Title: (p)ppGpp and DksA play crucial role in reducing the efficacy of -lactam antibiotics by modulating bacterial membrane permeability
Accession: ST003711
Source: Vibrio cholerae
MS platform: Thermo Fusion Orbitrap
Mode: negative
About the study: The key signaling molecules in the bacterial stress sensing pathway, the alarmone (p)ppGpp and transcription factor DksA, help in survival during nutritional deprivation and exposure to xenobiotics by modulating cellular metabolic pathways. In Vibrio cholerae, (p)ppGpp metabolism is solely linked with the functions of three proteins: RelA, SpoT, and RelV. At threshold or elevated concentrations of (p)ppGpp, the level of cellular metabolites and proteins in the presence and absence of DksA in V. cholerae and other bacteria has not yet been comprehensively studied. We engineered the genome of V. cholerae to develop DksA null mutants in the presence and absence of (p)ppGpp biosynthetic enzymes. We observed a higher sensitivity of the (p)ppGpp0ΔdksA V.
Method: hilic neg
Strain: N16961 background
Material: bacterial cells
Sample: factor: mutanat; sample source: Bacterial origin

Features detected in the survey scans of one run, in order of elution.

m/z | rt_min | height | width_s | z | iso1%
134.8660 | 8.03 | 4.9e3 | 62 | - | -
598.7889 | 8.03 | 4.3e3 | 21 | - | -
420.8885 | 8.06 | 6.8e3 | 48 | - | -
114.0559 | 8.06 | 6.4e3 | 156 | - | -
380.9351 | 8.06 | 6.0e3 | 30 | - | -
127.0763 | 8.06 | 5.0e3 | 119 | - | -
318.9218 | 8.09 | 1.8e4 | 51 | - | -
540.9126 | 8.09 | 1.2e4 | 46 | - | -
312.9009 | 8.09 | 6.9e3 | 62 | - | -
184.9856 | 8.09 | 6.8e3 | 87 | - | -
120.9486 | 8.09 | 6.4e3 | 41 | - | -
473.2185 | 8.09 | 6.2e3 | 71 | - | -
638.8639 | 8.09 | 5.7e3 | 37 | - | -
494.8209 | 8.09 | 5.6e3 | 34 | - | -
556.8034 | 8.09 | 5.6e3 | 43 | - | -
173.0818 | 8.09 | 5.0e3 | 19 | - | -
121.9439 | 8.09 | 4.8e3 | 34 | - | -
678.8824 | 8.09 | 4.4e3 | 35 | - | -
220.7929 | 8.09 | 4.2e3 | 92 | - | -
132.9463 | 8.12 | 4.9e4 | 23 | - | -
360.9324 | 8.12 | 2.8e4 | 80 | - | -
254.9422 | 8.12 | 1.5e4 | 55 | - | -
352.9192 | 8.12 | 1.5e4 | 122 | - | -
598.8712 | 8.12 | 1.1e4 | 32 | - | -
596.8793 | 8.12 | 6.0e3 | 55 | - | -
394.8463 | 8.12 | 5.8e3 | 58 | - | -
274.8874 | 8.12 | 5.7e3 | 60 | - | -
256.9393 | 8.12 | 4.9e3 | 37 | - | -
556.9440 | 8.12 | 4.9e3 | 41 | - | -
476.9327 | 8.12 | 4.8e3 | 23 | - | -
662.8513 | 8.12 | 4.5e3 | 39 | - | -
171.1390 | 8.15 | 1.8e4 | 46 | - | -
478.8470 | 8.15 | 6.7e3 | 11 | - | -
296.8696 | 8.15 | 5.8e3 | 44 | - | -
576.8242 | 8.15 | 5.7e3 | 21 | - | -
296.8746 | 8.15 | 5.2e3 | 32 | - | -
396.9089 | 8.15 | 4.9e3 | 69 | - | -
112.0232 | 8.15 | 4.9e3 | 27 | - | -
580.8480 | 8.15 | 4.5e3 | 34 | - | -
362.9117 | 8.15 | 4.4e3 | 25 | - | -
259.0227 | 8.15 | 4.4e3 | 23 | - | -
254.2208 | 8.18 | 2.1e4 | 342 | - | -
516.8679 | 8.18 | 1.2e4 | 43 | - | -
230.8976 | 8.18 | 5.6e3 | 110 | - | -
394.9298 | 8.18 | 5.0e3 | 131 | - | -
298.8666 | 8.18 | 4.3e3 | 23 | - | -
108.0214 | 8.18 | 4.3e3 | 28 | - | -
89.0242 | 8.21 | 4.6e4 | 16 | - | -
374.2451 | 8.21 | 2.5e4 | 214 | - | -
336.8880 | 8.21 | 2.0e4 | 136 | - | -
458.9095 | 8.21 | 1.3e4 | 94 | - | -
434.9223 | 8.21 | 1.0e4 | 41 | - | -
498.9021 | 8.21 | 8.6e3 | 39 | - | -
376.8804 | 8.21 | 7.4e3 | 43 | - | -
556.8606 | 8.21 | 6.9e3 | 43 | - | -
476.8493 | 8.21 | 5.3e3 | 37 | - | -
158.1266 | 8.21 | 5.0e3 | 74 | - | -
264.9535 | 8.21 | 4.4e3 | 21 | - | -
134.8945 | 8.27 | 3.3e4 | 657 | - | -
434.8647 | 8.27 | 1.7e4 | 92 | - | -
159.1138 | 8.27 | 1.4e4 | 9 | - | -
474.8575 | 8.27 | 1.0e4 | 28 | - | -
638.8898 | 8.27 | 9.7e3 | 48 | - | -
574.8277 | 8.27 | 9.4e3 | 34 | - | -
296.9528 | 8.27 | 7.4e3 | 99 | - | -
572.8346 | 8.27 | 6.6e3 | 120 | - | -
96.9219 | 8.27 | 5.4e3 | 179 | - | -
454.8677 | 8.27 | 5.2e3 | 30 | - | -
98.9667 | 8.30 | 4.9e4 | 44 | - | -
92.9278 | 8.30 | 4.0e4 | 51 | - | -
434.2663 | 8.30 | 2.9e4 | 296 | - | -
116.0715 | 8.30 | 1.6e4 | 726 | - | -
294.8773 | 8.30 | 9.9e3 | 62 | - | -
328.8748 | 8.30 | 8.2e3 | 115 | - | -
630.8194 | 8.30 | 7.3e3 | 18 | - | -
354.9167 | 8.30 | 7.0e3 | 39 | - | -
492.8234 | 8.30 | 6.5e3 | 21 | - | -
638.8069 | 8.30 | 5.7e3 | 11 | - | -
590.8015 | 8.30 | 5.6e3 | 23 | - | -
72.9929 | 8.30 | 5.0e3 | 51 | - | -
592.7981 | 8.30 | 4.6e3 | 32 | - | -
152.0352 | 8.33 | 1.5e4 | 289 | - | -
214.8663 | 8.33 | 6.9e3 | 43 | - | -
572.8605 | 8.33 | 5.4e3 | 11 | - | -
169.0869 | 8.33 | 5.4e3 | 71 | - | -
116.9594 | 8.33 | 5.2e3 | 44 | - | -
248.1739 | 8.33 | 4.4e3 | 39 | - | -
420.2508 | 8.33 | 4.2e3 | 28 | - | -
236.9186 | 8.36 | 2.3e4 | 184 | - | -
450.8964 | 8.36 | 1.1e4 | 135 | - | -
614.8454 | 8.36 | 8.3e3 | 51 | - | -
314.8407 | 8.36 | 5.7e3 | 166 | - | -
518.8655 | 8.36 | 5.5e3 | 43 | - | -
162.9397 | 8.36 | 4.2e3 | 12 | - | -
89.0242 | 8.39 | 4.7e4 | 11 | - | -
94.9249 | 8.39 | 2.8e4 | 165 | - | -
372.8644 | 8.39 | 5.1e3 | 37 | - | -
136.0515 | 8.39 | 4.6e3 | 53 | - | -
338.8853 | 8.42 | 8.9e3 | 73 | - | -
280.9085 | 8.42 | 5.2e3 | 168 | - | -
